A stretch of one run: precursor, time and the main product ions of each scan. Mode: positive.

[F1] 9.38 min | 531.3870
top [> 60 %] | 531.387
low [≤ 5 %] | 193.077 251.129 529.340 529.458

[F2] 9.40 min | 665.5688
top [> 60 %] | 665.568
mid [5–25 %] | 662.542 663.464 663.541
low [≤ 5 %] | 265.101 391.284 392.282 449.372

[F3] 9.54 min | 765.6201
top [> 60 %] | 765.620
low [≤ 5 %] | 335.219

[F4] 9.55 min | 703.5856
top [> 60 %] | 703.584
mid [5–25 %] | 547.470 700.571 701.443

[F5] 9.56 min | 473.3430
top [> 60 %] | 473.343
mid [5–25 %] | 305.155 471.348

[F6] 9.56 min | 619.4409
top [> 60 %] | 616.562
high [25–60 %] | 617.565 619.438
low [≤ 5 %] | 282.276 346.308 558.005 617.443

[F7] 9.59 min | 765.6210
top [> 60 %] | 765.621
low [≤ 5 %] | 195.102 223.094 279.156

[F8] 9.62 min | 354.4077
top [> 60 %] | 354.408
low [≤ 5 %] | 223.091 298.341

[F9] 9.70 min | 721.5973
top [> 60 %] | 721.597

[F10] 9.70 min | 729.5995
top [> 60 %] | 729.601
mid [5–25 %] | 459.348 460.346 573.481 574.489
low [≤ 5 %] | 253.102 303.232 325.161

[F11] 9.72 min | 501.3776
top [> 60 %] | 501.377
mid [5–25 %] | 179.107 498.541 499.371

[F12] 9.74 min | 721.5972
top [> 60 %] | 721.597
low [≤ 5 %] | 721.448

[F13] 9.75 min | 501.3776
top [> 60 %] | 501.376
mid [5–25 %] | 195.096 237.111 253.104 498.549 499.366 499.551

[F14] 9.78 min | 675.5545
top [> 60 %] | 675.555
mid [5–25 %] | 405.298
low [≤ 5 %] | 406.299 435.345 449.370 463.375 531.435 673.491

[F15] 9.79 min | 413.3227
top [> 60 %] | 413.323

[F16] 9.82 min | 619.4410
top [> 60 %] | 619.439
high [25–60 %] | 616.565
mid [5–25 %] | 352.363 617.427 617.568
low [≤ 5 %] | 285.177

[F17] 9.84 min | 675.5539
top [> 60 %] | 675.556
mid [5–25 %] | 405.295 406.298
low [≤ 5 %] | 195.099 343.260 435.346 436.349 449.363 463.374 464.382 477.399 611.491 672.601

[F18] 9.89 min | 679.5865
top [> 60 %] | 679.585
mid [5–25 %] | 677.490 677.570

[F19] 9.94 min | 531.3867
top [> 60 %] | 531.389
low [≤ 5 %] | 311.147

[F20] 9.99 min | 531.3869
top [> 60 %] | 531.388
low [≤ 5 %] | 283.265 529.378

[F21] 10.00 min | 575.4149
top [> 60 %] | 575.415
mid [5–25 %] | 310.309
low [≤ 5 %] | 295.149 326.339 517.389 573.361

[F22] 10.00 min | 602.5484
top [> 60 %] | 332.291 602.550
mid [5–25 %] | 333.293
low [≤ 5 %] | 334.304 341.164

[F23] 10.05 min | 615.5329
top [> 60 %] | 615.534
mid [5–25 %] | 345.277
low [≤ 5 %] | 181.083 195.095 346.284 348.323 349.328 573.487 574.484

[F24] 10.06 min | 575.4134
top [> 60 %] | 575.414
mid [5–25 %] | 310.313
low [≤ 5 %] | 209.078 573.396

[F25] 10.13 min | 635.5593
top [> 60 %] | 635.559
mid [5–25 %] | 633.452
low [≤ 5 %] | 632.598

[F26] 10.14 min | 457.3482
top [> 60 %] | 457.350

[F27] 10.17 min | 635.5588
top [> 60 %] | 635.560
mid [5–25 %] | 633.451
low [≤ 5 %] | 632.596 633.548

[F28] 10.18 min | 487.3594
top [> 60 %] | 487.360
low [≤ 5 %] | 181.085 485.300

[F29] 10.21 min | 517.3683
top [> 60 %] | 517.371
mid [5–25 %] | 515.366 515.446
low [≤ 5 %] | 195.098 197.075

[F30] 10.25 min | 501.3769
top [> 60 %] | 501.378
mid [5–25 %] | 237.111
low [≤ 5 %] | 281.136 499.359

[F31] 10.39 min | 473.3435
top [> 60 %] | 473.345
mid [5–25 %] | 471.290 471.329

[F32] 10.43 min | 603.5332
top [> 60 %] | 603.533
mid [5–25 %] | 602.548 603.306 603.404

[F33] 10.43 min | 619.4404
top [> 60 %] | 619.441
mid [5–25 %] | 616.564 617.566
low [≤ 5 %] | 539.995

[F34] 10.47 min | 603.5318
top [> 60 %] | 603.531
mid [5–25 %] | 329.163
low [≤ 5 %] | 191.181 601.518

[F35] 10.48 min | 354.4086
top [> 60 %] | 354.409
mid [5–25 %] | 298.344

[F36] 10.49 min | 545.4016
top [> 60 %] | 545.401
mid [5–25 %] | 543.435

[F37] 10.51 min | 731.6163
top [> 60 %] | 731.616
mid [5–25 %] | 461.357 533.457 547.468 575.500 729.603
low [≤ 5 %] | 305.242 459.344 462.368 534.457 548.471 549.475 576.510

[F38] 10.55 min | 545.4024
top [> 60 %] | 545.404
mid [5–25 %] | 269.131 543.378

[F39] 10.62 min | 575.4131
top [> 60 %] | 575.414
mid [5–25 %] | 573.395

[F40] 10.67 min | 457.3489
top [> 60 %] | 457.348
mid [5–25 %] | 455.329

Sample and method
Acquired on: maXis
Preparation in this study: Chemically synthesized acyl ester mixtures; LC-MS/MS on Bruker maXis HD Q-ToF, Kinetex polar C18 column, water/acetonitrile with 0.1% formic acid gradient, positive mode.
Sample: run type: standard; method: LC-MS/MS, maXis Q-ToF, positive mode; material: synthetic acyl ester mixture with fatty acid C17:0
Dataset: Synthetic mixtures of acyl esters
